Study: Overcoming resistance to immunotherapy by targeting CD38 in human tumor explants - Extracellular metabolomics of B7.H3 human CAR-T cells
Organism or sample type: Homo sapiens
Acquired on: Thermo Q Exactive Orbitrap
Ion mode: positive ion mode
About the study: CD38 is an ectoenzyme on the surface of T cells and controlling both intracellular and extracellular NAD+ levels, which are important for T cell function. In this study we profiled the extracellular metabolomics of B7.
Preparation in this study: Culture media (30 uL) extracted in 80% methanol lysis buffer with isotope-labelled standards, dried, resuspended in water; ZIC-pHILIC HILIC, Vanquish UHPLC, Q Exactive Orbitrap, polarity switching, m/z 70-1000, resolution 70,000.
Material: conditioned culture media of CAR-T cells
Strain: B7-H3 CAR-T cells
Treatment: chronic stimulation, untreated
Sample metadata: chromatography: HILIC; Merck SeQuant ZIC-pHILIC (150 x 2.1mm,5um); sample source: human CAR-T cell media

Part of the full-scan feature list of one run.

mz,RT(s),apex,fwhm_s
233.028,504,3.2e5,9
493.156,504,2.4e5,8
124.087,505,1.9e6,12
185.056,505,1.8e6,10
167.045,505,7.6e5,9
499.108,505,6.9e5,10
166.098,505,5.5e5,75
187.072,505,5.3e5,12
199.083,505,4.1e5,9
218.077,505,4.0e5,9
290.123,505,4.0e5,46
334.140,505,3.8e5,14
325.016,505,3.4e5,13
384.167,505,3.3e5,12
390.178,505,3.2e5,7
344.091,505,3.0e5,8
221.113,505,2.7e5,10
193.134,505,2.6e5,66
276.144,506,1.8e6,10
247.058,506,5.8e5,10
196.061,506,3.5e5,10
402.079,506,3.2e5,9
275.070,506,3.2e5,10
160.061,508,1.7e6,10
192.087,508,9.5e5,12
230.114,508,4.3e5,18
177.088,508,4.1e5,13
252.108,508,3.1e5,13
190.119,508,3.0e5,13
200.103,508,2.9e5,10
256.093,509,1.7e6,10
258.110,509,1.3e6,12
327.109,509,6.6e5,10
130.098,509,6.4e5,16
211.019,509,5.1e5,8
287.081,509,3.1e5,9
203.103,509,3.1e5,23
379.102,509,3.0e5,7
309.099,509,2.7e5,7
448.110,509,2.7e5,9
189.095,509,2.5e5,15
159.077,509,2.4e5,16
349.091,510,1.6e6,8
143.045,510,8.2e5,9
127.050,510,8.1e5,13
175.085,510,4.9e5,10
348.095,510,4.3e5,7
194.095,510,3.5e5,8
115.076,510,3.4e5,47
333.061,510,3.1e5,9
181.008,510,2.7e5,7
217.082,511,1.4e6,9
298.094,511,1.2e6,8
155.045,511,5.5e5,12
212.104,511,5.0e5,25
303.049,511,4.8e5,7
279.065,511,4.8e5,10
303.119,511,4.6e5,14
365.065,511,4.1e5,5
207.098,511,4.0e5,13
164.092,511,3.5e5,13
338.342,511,2.9e5,13
287.135,511,2.8e5,15
453.066,511,2.5e5,7
405.190,512,1.7e6,30
129.066,512,1.3e6,12
344.135,512,1.3e6,12
235.093,512,9.8e5,9
86.060,512,9.5e5,17
326.089,512,6.6e5,8
220.082,512,6.2e5,16
250.092,512,6.0e5,20
277.103,512,6.0e5,16
377.086,512,5.8e5,10
336.068,512,5.7e5,12
172.061,512,4.3e5,18
260.124,512,4.3e5,10
190.071,512,4.2e5,12
209.003,512,4.1e5,21
102.091,512,3.3e5,9
207.072,512,3.2e5,13
331.044,512,3.0e5,7
297.098,512,3.0e5,7
248.076,512,2.7e5,13
248.137,512,2.5e5,10
146.045,512,2.3e5,15
262.129,513,1.7e6,12
393.118,513,1.6e6,6
122.085,513,1.6e6,5
137.046,513,1.5e6,5
381.087,513,1.5e6,8
112.087,513,1.4e6,5
325.052,513,1.0e6,8
233.063,513,9.4e5,8
147.077,513,9.1e5,15
188.071,513,8.5e5,5
166.071,513,8.0e5,15
189.087,513,7.1e5,17
228.098,513,4.6e5,12
392.121,513,4.0e5,7
213.094,513,4.0e5,10
142.050,513,3.5e5,16
263.000,513,3.1e5,9
195.061,513,3.1e5,18
262.092,513,3.1e5,14
278.087,513,3.0e5,18
238.092,513,2.7e5,18
218.102,513,2.7e5,12
166.090,513,2.7e5,14
126.895,513,2.4e5,15
167.082,513,2.3e5,30
99.055,513,2.3e5,60
275.124,513,2.3e5,6
347.076,514,2.0e6,6
341.124,514,1.7e6,6
183.087,514,1.2e6,8
388.162,514,1.1e6,8
286.140,514,1.1e6,13
372.131,514,9.9e5,7
258.045,514,9.1e5,7
275.087,514,7.0e5,9
186.076,514,6.8e5,22
363.050,514,6.6e5,5
382.152,514,5.7e5,7
375.071,514,5.7e5,7
346.079,514,5.6e5,5
218.066,514,5.5e5,21
497.091,514,5.1e5,5
216.087,514,5.0e5,10
201.087,514,3.6e5,12
243.049,514,2.9e5,22
289.072,514,2.9e5,5
192.051,514,2.8e5,17
371.134,514,2.7e5,5
313.176,514,2.6e5,16
472.183,514,2.6e5,7
298.076,514,2.5e5,5
188.092,514,2.4e5,24
147.065,514,2.4e5,14
160.024,514,2.4e5,10
307.066,516,2.1e6,10
495.078,516,1.4e6,3
446.094,516,1.2e6,5
390.106,516,9.9e5,7
306.030,516,9.5e5,6
323.000,516,7.9e5,6
494.080,516,7.4e5,5
202.072,516,6.9e5,14
245.066,516,6.5e5,13
289.055,516,6.4e5,17
174.077,516,6.4e5,21
129.055,516,4.9e5,15
470.168,516,4.8e5,6
165.076,516,4.5e5,7
261.060,516,4.1e5,8
511.050,516,3.6e5,5
190.144,516,3.3e5,12
210.098,516,3.0e5,6
257.048,516,2.9e5,5
124.897,516,2.7e5,5
209.045,516,2.7e5,13
306.082,516,2.6e5,12
174.040,516,2.5e5,16
252.054,516,2.4e5,14
490.121,517,2.2e6,7
370.115,517,2.1e6,8
319.077,517,1.4e6,12
489.124,517,1.1e6,7
407.076,517,1.0e6,7
246.061,517,9.0e5,8
204.087,517,8.3e5,15
380.048,517,7.9e5,7
369.119,517,6.7e5,7
474.089,517,5.4e5,5
227.055,517,5.3e5,14
147.040,517,3.7e5,8
200.056,517,2.5e5,15
219.098,518,2.7e6,9
120.081,518,2.7e6,5
124.087,518,2.7e6,14
137.046,518,2.1e6,5
160.043,518,2.0e6,5
133.032,518,1.7e6,5
122.084,518,1.5e6,5
198.088,518,1.4e6,5
188.071,518,1.4e6,7
165.055,518,1.3e6,5
426.142,518,1.1e6,7
294.155,518,1.1e6,5
202.035,518,1.1e6,12
126.066,518,1.0e6,6
112.051,518,7.6e5,10
368.136,518,7.1e5,15
123.044,518,6.5e5,5
170.081,518,5.3e5,14
168.069,518,4.5e5,25
141.066,518,4.2e5,20
346.124,518,3.8e5,16
184.108,518,3.7e5,13
143.034,518,3.1e5,14
236.113,518,3.0e5,7
223.082,518,2.6e5,6
299.135,519,5.6e5,16
248.113,519,5.3e5,9
574.196,519,3.2e5,13
273.108,519,3.0e5,16
412.143,519,2.8e5,12
255.067,519,2.4e5,10
191.103,521,8.0e5,14
351.158,523,1.5e6,13
553.059,524,4.4e5,9
352.105,524,3.6e5,10
242.284,525,9.5e5,15
388.151,525,5.3e5,13
447.051,525,2.9e5,6
367.140,525,2.5e5,5
90.055,526,2.4e6,5
342.044,526,2.1e6,17
287.044,526,1.5e6,15
122.071,526,7.5e5,5
505.049,526,7.0e5,14
208.082,526,6.8e5,9
79.229,526,6.7e5,16
79.007,526,5.6e5,15
656.070,526,5.4e5,10
315.088,526,4.5e5,14
803.847,526,4.3e5,5
406.080,526,3.6e5,5
664.058,526,3.2e5,9
232.044,526,3.0e5,13
611.053,526,3.0e5,7
404.157,526,2.9e5,8
875.071,526,2.6e5,3
184.133,526,2.5e5,8
219.134,527,2.5e6,9
503.052,527,2.2e6,14
393.050,527,2.1e6,17
318.130,527,2.0e6,10
391.054,527,2.0e6,17
283.050,527,1.7e6,14
145.050,527,1.6e6,11
85.028,527,1.4e6,10
721.055,527,1.4e6,16
127.039,527,1.2e6,18
605.064,527,1.1e6,14
395.048,527,9.9e5,16
256.093,527,9.8e5,9
163.060,527,7.2e5,10
192.102,527,6.5e5,13
109.029,527,5.3e5,8
79.228,527,5.3e5,15
79.451,527,5.3e5,16
172.072,527,4.3e5,9
236.076,527,4.0e5,7
131.053,527,3.7e5,5
328.114,527,3.5e5,8
168.066,527,3.1e5,7
607.061,528,1.4e6,11
552.061,528,1.1e6,15
660.064,528,1.1e6,15
164.030,528,1.0e6,7
200.165,528,9.9e5,14
304.046,528,8.4e5,8
603.066,528,7.6e5,14
97.029,528,6.4e5,15
662.061,528,6.4e5,17
289.041,528,6.2e5,13
556.054,528,5.7e5,9
156.097,528,5.3e5,3
171.077,528,4.8e5,15
397.045,528,4.4e5,8
723.052,528,3.4e5,10
285.047,529,2.3e6,16
177.044,529,2.2e6,17
332.095,529,2.2e6,9
144.102,529,2.0e6,15
292.103,529,1.7e6,9
495.063,529,1.5e6,16
450.048,529,1.4e6,16
488.179,529,1.3e6,11
389.057,529,9.8e5,16
110.067,529,8.3e5,6
658.066,529,8.0e5,13
383.116,529,7.5e5,6
344.041,529,5.3e5,16
236.998,529,4.9e5,6
79.450,529,4.8e5,15
487.182,529,4.0e5,5
78.785,529,3.1e5,11
132.060,531,2.6e6,11
139.098,531,2.2e6,7
707.076,531,2.1e6,16
442.060,531,2.0e6,17
179.041,531,1.7e6,17
140.082,531,1.2e6,9
554.057,531,1.1e6,14
132.057,531,9.3e5,16
139.050,531,9.0e5,18
200.067,531,7.5e5,6
259.140,531,6.3e5,7
175.119,531,6.0e5,7
78.067,531,5.8e5,13
79.006,531,5.2e5,13
445.163,532,2.8e6,7
111.068,532,1.9e6,14
132.036,532,1.8e6,13
93.045,532,1.8e6,13
95.060,532,1.6e6,13
84.045,532,1.6e6,11
138.066,532,1.0e6,11
132.049,532,8.6e5,11
121.063,532,6.8e5,11
343.164,532,6.2e5,10
91.736,532,5.1e5,17
354.077,532,5.1e5,6
194.081,532,4.5e5,8
104.102,533,2.0e6,9
82.053,533,1.7e6,13
125.000,533,1.6e6,8
107.066,533,1.6e6,9
187.070,533,1.3e6,9
117.076,533,7.5e5,10
333.099,533,6.1e5,21
72.056,533,5.0e5,10
184.074,534,2.8e6,10
156.086,534,2.8e6,11
112.087,534,2.3e6,16
259.107,534,1.8e6,10
200.041,534,1.3e6,7
196.064,535,2.8e6,15
258.121,535,2.7e6,6
291.160,535,2.2e6,9
389.180,535,1.2e6,7
194.033,535,1.0e6,10
115.058,535,8.1e5,18
258.001,535,7.6e5,11
188.092,535,6.2e5,8
343.153,535,4.4e5,8
362.084,536,2.1e6,6
263.146,536,1.2e6,10
81.045,536,1.0e6,29
284.106,536,9.5e5,11
115.050,536,9.3e5,13
184.097,536,7.7e5,16
361.088,536,7.6e5,5
156.090,536,6.6e5,15
116.107,536,4.3e5,6
320.115,537,2.4e6,11
156.130,537,1.4e6,17
132.108,537,1.4e6,11
582.273,537,1.2e6,17
126.055,537,1.1e6,36
202.108,537,1.1e6,13
266.109,537,7.8e5,30
185.092,537,7.5e5,14
87.064,539,1.1e6,16
104.095,539,9.7e5,9
174.076,539,9.5e5,13
319.118,539,4.5e5,11
196.097,540,1.1e6,9
134.072,540,9.1e5,18
225.087,540,4.4e5,10
499.182,541,7.5e5,9
268.111,541,4.9e5,11
117.076,541,3.9e5,9
458.168,542,1.3e6,10
190.119,542,1.1e6,10
304.046,542,6.1e5,9
241.130,542,3.7e5,7
192.102,542,3.2e5,11
273.108,543,2.1e6,10
382.151,543,5.8e5,11
97.029,543,5.2e5,14
371.134,543,3.5e5,8
278.124,543,3.3e5,9
511.049,543,2.3e5,8
377.086,544,2.7e6,9
372.131,544,1.8e6,8
230.096,544,9.8e5,10
376.090,544,7.9e5,7
335.013,544,6.5e5,11
163.060,544,6.4e5,17
393.060,544,5.2e5,7
404.157,544,5.0e5,11
507.089,544,4.9e5,9
392.287,544,4.5e5,15
306.062,544,3.7e5,7
565.135,544,3.5e5,7
114.091,545,2.4e6,17
406.080,545,2.1e6,14
758.217,545,1.5e6,11
579.152,545,1.4e6,16
148.043,545,1.3e6,11
494.080,545,1.1e6,10
235.079,545,9.4e5,8
184.108,545,8.4e5,15
281.030,545,7.5e5,8
578.155,545,7.4e5,16
178.071,545,5.7e5,7
296.098,545,5.1e5,13
